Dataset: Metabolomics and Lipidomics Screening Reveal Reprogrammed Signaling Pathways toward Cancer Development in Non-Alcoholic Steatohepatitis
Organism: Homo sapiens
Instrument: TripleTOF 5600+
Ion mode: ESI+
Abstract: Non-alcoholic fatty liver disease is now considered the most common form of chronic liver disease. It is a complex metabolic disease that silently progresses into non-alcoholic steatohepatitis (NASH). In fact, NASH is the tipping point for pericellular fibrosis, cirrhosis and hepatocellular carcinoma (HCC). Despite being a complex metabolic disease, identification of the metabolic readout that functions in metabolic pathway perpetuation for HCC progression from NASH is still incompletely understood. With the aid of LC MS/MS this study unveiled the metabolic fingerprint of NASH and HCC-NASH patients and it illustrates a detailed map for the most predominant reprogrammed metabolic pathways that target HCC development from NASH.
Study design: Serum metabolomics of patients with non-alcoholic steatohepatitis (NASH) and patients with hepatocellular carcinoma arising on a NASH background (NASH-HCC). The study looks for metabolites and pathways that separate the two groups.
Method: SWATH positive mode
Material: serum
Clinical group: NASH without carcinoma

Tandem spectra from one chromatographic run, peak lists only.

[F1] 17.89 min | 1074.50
{"data": [[1072.385, 16], [1072.140, 24], [1071.770, 31], [1070.610, 16], [1070.398, 24], [1069.806, 16], [1069.402, 16], [1069.335, 12], [1066.467, 47], [1065.828, 27], [1065.583, 18], [1065.450, 16], [1060.646, 16], [1059.724, 19], [1058.503, 31], [1057.680, 16], [1056.577, 35], [1054.771, 18], [1051.584, 35], [962.185, 22], [958.152, 22], [932.253, 33], [900.212, 14], [832.301, 14], [798.533, 17], [741.536, 21], [682.401, 25], [622.262, 12], [561.312, 30], [560.308, 100], [536.304, 17], [535.301, 19], [534.297, 85], [475.213, 17], [431.130, 15]]}

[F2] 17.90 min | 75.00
{"data": [[69.043, 14], [61.031, 9], [60.051, 8], [59.049, 100], [58.064, 4], [53.002, 11]]}

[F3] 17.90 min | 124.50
{"data": [[122.093, 13], [121.027, 18], [120.085, 5], [120.051, 8], [119.089, 17], [118.086, 100], [117.074, 6], [116.017, 4], [114.090, 4], [107.068, 7], [103.054, 7], [93.056, 8], [93.030, 5], [91.055, 18], [80.047, 5], [79.055, 6], [77.039, 8], [73.063, 15], [72.081, 6], [67.056, 7], [65.039, 19], [60.047, 4], [59.071, 20], [59.049, 27], [58.066, 67], [57.065, 8], [55.053, 5], [53.037, 6]]}

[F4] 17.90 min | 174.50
{"data": [[172.101, 8], [171.146, 9], [170.098, 15], [164.126, 9], [163.124, 10], [163.106, 13], [163.038, 12], [162.114, 19], [159.159, 10], [159.080, 13], [158.156, 100], [158.095, 21], [157.097, 8], [151.116, 9], [149.025, 51], [143.080, 10], [135.045, 35], [134.074, 8], [133.105, 8], [133.068, 15], [130.075, 12], [128.068, 10], [121.031, 11], [115.055, 10], [112.898, 9], [107.081, 8], [107.049, 11], [105.070, 19], [103.042, 8], [102.092, 11], [93.059, 19], [79.054, 8], [73.066, 8], [70.066, 8], [58.066, 9], [57.070, 10]]}

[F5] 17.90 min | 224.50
{"data": [[222.114, 33], [221.122, 16], [220.182, 32], [219.178, 27], [218.113, 18], [217.106, 28], [214.094, 21], [212.149, 16], [211.206, 23], [207.167, 17], [205.159, 38], [200.198, 14], [193.160, 21], [193.110, 14], [177.054, 23], [173.080, 15], [165.055, 22], [161.055, 14], [159.066, 29], [158.030, 15], [157.094, 14], [155.099, 15], [155.074, 15], [150.026, 21], [149.024, 100], [137.093, 15], [133.094, 25], [129.068, 18], [119.087, 18], [119.048, 14], [111.118, 16], [95.086, 15], [93.069, 21], [91.053, 15], [73.066, 21], [58.065, 17]]}

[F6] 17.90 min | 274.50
{"data": [[270.316, 21], [256.300, 7], [253.219, 11], [221.117, 7], [205.089, 6], [150.027, 13], [149.024, 100], [123.116, 4], [121.030, 4], [109.101, 4], [95.085, 10], [81.070, 10], [67.054, 9], [57.070, 4]]}

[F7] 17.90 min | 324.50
{"data": [[319.226, 15], [317.118, 7], [314.342, 5], [312.322, 4], [309.178, 6], [307.244, 5], [305.300, 11], [304.298, 41], [303.252, 7], [301.208, 5], [279.232, 7], [212.232, 5], [197.923, 5], [174.994, 6], [148.082, 10], [147.079, 100], [133.087, 5], [119.084, 13], [114.891, 5], [112.894, 7], [98.983, 4], [91.052, 6], [59.053, 4]]}

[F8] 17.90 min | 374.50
{"data": [[372.304, 8], [372.256, 30], [371.260, 100], [371.113, 17], [366.287, 12], [365.164, 13], [363.217, 11], [359.324, 20], [357.180, 13], [356.117, 8], [355.169, 10], [355.118, 9], [355.079, 12], [354.248, 8], [353.250, 8], [351.194, 11], [349.133, 9], [341.097, 9], [336.282, 8], [335.288, 16], [313.216, 16], [312.323, 9], [276.267, 9], [275.263, 38], [249.117, 10], [235.167, 19], [234.193, 9], [199.925, 9], [171.102, 11], [167.036, 8], [149.025, 38], [148.086, 19], [147.080, 57], [129.057, 10], [112.895, 11], [107.071, 19]]}

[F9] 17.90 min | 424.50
{"data": [[422.316, 8], [415.225, 12], [414.308, 27], [414.200, 10], [413.306, 73], [412.290, 19], [411.294, 26], [409.288, 10], [407.289, 11], [407.126, 23], [403.148, 10], [396.299, 47], [395.295, 100], [394.287, 16], [393.280, 46], [379.291, 8], [377.286, 21], [376.273, 8], [367.295, 22], [365.280, 9], [337.251, 8], [315.245, 8], [297.220, 11], [283.193, 8], [269.190, 20], [243.175, 9], [207.036, 9], [185.121, 17], [177.129, 28], [171.128, 8], [149.022, 11], [147.079, 15], [133.093, 10], [112.896, 8], [97.063, 11], [85.028, 22]]}

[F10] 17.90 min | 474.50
{"data": [[469.278, 5], [462.305, 4], [445.124, 6], [341.018, 5], [339.295, 8], [313.274, 8], [185.077, 9], [184.074, 100], [125.000, 5], [104.107, 25]]}

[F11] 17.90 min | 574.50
{"data": [[571.352, 7], [570.355, 21], [564.442, 6], [563.311, 7], [562.314, 25], [561.314, 36], [560.311, 100], [502.238, 7], [501.239, 30], [227.200, 4], [184.074, 5], [162.956, 6]]}

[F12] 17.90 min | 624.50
{"data": [[622.345, 24], [621.357, 35], [621.295, 16], [620.281, 14], [619.375, 12], [618.270, 19], [617.177, 33], [616.173, 57], [614.183, 18], [613.319, 16], [613.182, 27], [612.183, 46], [611.182, 83], [610.187, 100], [609.306, 29], [608.304, 44], [602.378, 10], [600.427, 19], [590.342, 14], [584.402, 13], [562.310, 11], [561.310, 14], [560.311, 46], [545.340, 17], [544.329, 28], [542.322, 28], [535.300, 13], [534.294, 29], [407.312, 15], [371.112, 12], [357.061, 18], [356.073, 20], [355.072, 62], [281.055, 15], [227.201, 19], [221.083, 23]]}

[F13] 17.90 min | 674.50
{"data": [[672.142, 26], [668.506, 19], [667.377, 36], [666.404, 19], [666.180, 28], [665.390, 100], [664.339, 25], [661.485, 23], [660.458, 38], [659.259, 28], [658.505, 52], [656.328, 24], [654.245, 19], [653.333, 30], [652.413, 20], [652.156, 19], [651.343, 24], [651.264, 19], [646.290, 32], [641.482, 26], [616.183, 41], [562.309, 24], [561.320, 19], [560.311, 32], [534.294, 59], [459.287, 21], [431.081, 28], [430.087, 37], [429.086, 61], [373.158, 20], [371.125, 30], [355.072, 36], [341.014, 34], [227.205, 33], [221.084, 24], [184.076, 57]]}

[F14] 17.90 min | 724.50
{"data": [[721.391, 5], [710.421, 6], [709.414, 10], [705.581, 13], [704.575, 45], [703.576, 100], [701.438, 4], [682.447, 4], [560.312, 10], [534.298, 6], [431.126, 4], [185.075, 5], [184.073, 63]]}

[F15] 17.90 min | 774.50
{"data": [[770.593, 9], [768.587, 22], [768.475, 7], [766.554, 11], [766.155, 8], [764.521, 8], [762.595, 15], [762.266, 10], [761.585, 48], [761.238, 12], [760.585, 100], [760.213, 27], [759.572, 18], [759.380, 7], [759.228, 20], [758.564, 41], [758.222, 28], [757.555, 20], [757.339, 7], [756.542, 49], [755.467, 7], [754.435, 20], [753.444, 38], [751.470, 7], [562.349, 8], [560.305, 21], [534.295, 18], [501.242, 10], [373.143, 7], [185.074, 7], [184.073, 99]]}

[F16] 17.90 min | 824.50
{"data": [[822.540, 16], [820.894, 6], [820.619, 8], [820.556, 12], [820.418, 7], [819.535, 10], [818.508, 10], [817.434, 9], [812.606, 17], [812.498, 6], [811.612, 23], [810.593, 37], [810.427, 10], [809.588, 11], [809.466, 6], [808.577, 18], [807.576, 57], [806.574, 100], [805.589, 9], [803.616, 8], [801.430, 9], [747.475, 6], [741.526, 12], [562.324, 11], [561.308, 9], [560.317, 24], [544.336, 20], [536.295, 7], [535.311, 7], [534.297, 31], [526.536, 5], [519.326, 17], [518.325, 9], [475.216, 5], [373.153, 6], [184.074, 36]]}

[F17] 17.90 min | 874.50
{"data": [[872.963, 16], [872.419, 43], [871.402, 53], [870.659, 16], [868.508, 22], [866.537, 17], [865.602, 32], [864.528, 19], [864.430, 18], [863.572, 17], [861.365, 22], [857.535, 27], [856.502, 30], [855.412, 29], [855.200, 17], [852.481, 18], [851.584, 18], [851.306, 17], [850.471, 27], [790.314, 23], [718.405, 16], [676.409, 22], [643.500, 23], [627.541, 20], [626.561, 17], [620.454, 16], [618.428, 22], [598.504, 17], [562.320, 29], [561.322, 35], [560.312, 100], [544.344, 18], [536.298, 21], [535.311, 29], [534.300, 63], [518.327, 19]]}

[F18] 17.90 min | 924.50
{"data": [[922.052, 39], [921.462, 46], [920.481, 46], [919.185, 33], [916.447, 33], [915.989, 38], [915.552, 29], [915.414, 25], [914.583, 38], [914.255, 40], [913.885, 47], [913.380, 33], [912.365, 51], [911.368, 54], [909.485, 25], [909.242, 49], [904.304, 32], [902.516, 31], [886.192, 25], [870.236, 28], [842.246, 33], [806.280, 31], [782.273, 25], [780.288, 27], [768.314, 37], [766.328, 35], [756.321, 30], [696.376, 43], [636.419, 27], [634.441, 27], [617.162, 28], [616.176, 39], [561.315, 43], [560.316, 100], [534.295, 99], [518.316, 33]]}

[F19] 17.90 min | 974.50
{"data": [[968.678, 15], [967.527, 14], [966.138, 11], [965.461, 13], [965.293, 12], [964.342, 12], [962.188, 12], [960.119, 23], [958.307, 19], [956.947, 16], [953.473, 31], [951.379, 18], [904.214, 14], [902.222, 16], [900.215, 26], [898.224, 15], [896.202, 18], [830.278, 17], [824.316, 11], [754.337, 16], [692.365, 24], [690.384, 35], [622.478, 10], [620.454, 16], [617.182, 15], [616.170, 20], [602.472, 15], [561.318, 18], [560.309, 100], [544.339, 20], [535.293, 20], [534.293, 50], [472.569, 11], [431.122, 18], [112.896, 13]]}

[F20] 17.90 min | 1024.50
{"data": [[1021.891, 33], [1020.542, 22], [1020.416, 38], [1018.676, 30], [1017.734, 25], [1017.584, 27], [1016.828, 27], [1013.696, 27], [1013.493, 30], [1012.707, 27], [1012.368, 22], [1010.497, 22], [1007.608, 49], [1006.486, 63], [1004.584, 43], [1003.626, 33], [1003.345, 22], [1001.699, 22], [994.080, 38], [990.094, 27], [978.128, 32], [960.179, 48], [954.158, 21], [946.204, 37], [934.137, 47], [926.203, 21], [914.217, 21], [741.533, 51], [632.395, 39], [616.170, 21], [584.314, 33], [561.323, 59], [560.318, 100], [544.334, 34], [535.283, 30], [534.284, 70]]}

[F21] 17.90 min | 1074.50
{"data": [[1070.341, 19], [1069.874, 22], [1069.689, 22], [1069.351, 38], [1067.691, 16], [1065.834, 22], [1065.512, 51], [1064.859, 16], [1060.744, 32], [1059.203, 38], [1058.578, 21], [1057.778, 21], [1056.360, 30], [1055.951, 48], [1055.318, 21], [1054.612, 27], [1052.810, 16], [1052.705, 21], [1044.839, 37], [990.130, 21], [982.121, 26], [938.692, 25], [930.454, 20], [926.195, 35], [810.315, 28], [799.542, 19], [741.527, 18], [692.377, 17], [626.448, 16], [608.342, 20], [562.310, 39], [561.319, 47], [560.313, 91], [535.285, 40], [534.300, 100], [518.322, 19]]}

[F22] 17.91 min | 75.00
{"data": [[72.078, 4], [69.046, 15], [61.038, 19], [60.046, 4], [59.053, 100], [53.003, 9]]}

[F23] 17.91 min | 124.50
{"data": [[122.093, 14], [121.100, 7], [121.028, 13], [119.090, 15], [118.088, 79], [117.070, 11], [116.059, 7], [109.071, 12], [109.015, 12], [108.083, 10], [106.066, 6], [103.056, 6], [94.068, 6], [93.056, 8], [92.051, 9], [91.055, 14], [89.062, 4], [86.065, 5], [80.050, 8], [79.056, 5], [78.046, 8], [77.038, 18], [73.065, 7], [72.081, 7], [67.042, 5], [65.039, 37], [61.039, 8], [60.051, 5], [59.073, 34], [59.050, 44], [58.066, 100], [56.051, 11], [51.025, 9], [50.017, 5]]}

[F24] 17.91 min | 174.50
{"data": [[172.110, 8], [171.108, 12], [170.094, 11], [164.089, 8], [163.125, 10], [163.040, 18], [162.110, 16], [161.096, 9], [159.158, 17], [158.155, 100], [158.099, 20], [157.086, 11], [153.094, 12], [151.106, 12], [149.025, 53], [137.100, 15], [136.047, 9], [135.095, 17], [135.047, 37], [133.065, 15], [128.065, 9], [121.029, 11], [115.053, 8], [112.895, 14], [109.104, 9], [109.066, 9], [107.089, 12], [107.047, 11], [105.070, 9], [102.091, 8], [92.052, 12], [91.055, 8], [77.038, 9], [65.039, 10], [57.072, 10], [55.056, 8]]}

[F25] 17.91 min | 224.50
{"data": [[222.109, 40], [221.116, 17], [220.182, 33], [219.175, 30], [218.110, 12], [217.107, 43], [214.253, 14], [214.090, 16], [211.200, 18], [208.126, 17], [207.162, 17], [205.159, 76], [203.147, 17], [203.065, 18], [179.137, 13], [179.114, 13], [177.057, 22], [175.148, 12], [173.077, 13], [165.054, 26], [159.066, 29], [158.024, 15], [149.023, 100], [147.114, 13], [145.098, 19], [141.001, 16], [133.098, 13], [131.099, 13], [121.100, 14], [121.062, 13], [119.052, 14], [117.070, 12], [93.070, 12], [91.057, 19], [77.040, 12], [57.070, 16]]}

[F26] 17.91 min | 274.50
{"data": [[271.322, 5], [270.316, 24], [256.299, 13], [253.216, 10], [221.117, 12], [205.085, 5], [201.048, 5], [150.025, 11], [149.022, 100], [123.115, 5], [121.029, 5], [109.101, 4], [95.084, 12], [81.069, 12], [67.053, 11], [57.069, 5]]}

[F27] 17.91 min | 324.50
{"data": [[321.275, 4], [319.223, 20], [317.213, 9], [317.113, 5], [314.342, 4], [312.327, 5], [311.196, 4], [309.187, 12], [306.300, 6], [305.304, 16], [304.300, 53], [301.214, 5], [299.211, 4], [282.278, 5], [279.232, 5], [212.235, 5], [197.929, 5], [148.083, 15], [147.080, 100], [133.088, 5], [119.085, 10], [114.893, 5], [112.896, 5], [91.055, 8]]}

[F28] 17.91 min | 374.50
{"data": [[372.263, 30], [371.256, 100], [371.115, 23], [367.287, 12], [366.294, 18], [365.175, 20], [364.253, 11], [363.168, 14], [357.180, 18], [356.250, 10], [355.220, 20], [355.111, 12], [355.072, 19], [353.246, 11], [351.939, 14], [351.193, 13], [351.083, 9], [341.088, 10], [335.273, 14], [313.214, 20], [297.235, 13], [275.258, 38], [267.002, 12], [235.170, 15], [228.242, 11], [219.103, 13], [199.924, 14], [195.121, 11], [167.034, 13], [149.024, 87], [148.087, 20], [147.080, 55], [135.111, 10], [129.056, 10], [112.898, 17], [107.070, 26]]}

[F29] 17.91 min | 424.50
{"data": [[422.291, 13], [417.257, 8], [415.314, 10], [414.308, 23], [414.211, 11], [413.306, 53], [412.301, 10], [411.291, 32], [409.243, 9], [407.127, 15], [397.297, 11], [396.300, 23], [395.295, 100], [394.291, 15], [393.276, 37], [378.288, 9], [377.285, 20], [375.268, 8], [368.307, 12], [367.300, 19], [365.280, 9], [353.254, 8], [297.222, 11], [269.188, 16], [229.155, 9], [177.128, 23], [175.109, 9], [173.137, 12], [159.117, 8], [147.076, 10], [133.098, 10], [119.087, 9], [112.896, 11], [97.065, 8], [85.029, 19], [59.060, 10]]}

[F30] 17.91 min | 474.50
{"data": [[471.275, 4], [469.269, 6], [467.261, 4], [462.306, 6], [445.123, 8], [429.086, 5], [341.016, 6], [339.290, 9], [313.273, 10], [185.076, 8], [184.073, 100], [125.000, 5], [104.107, 32], [86.095, 4]]}
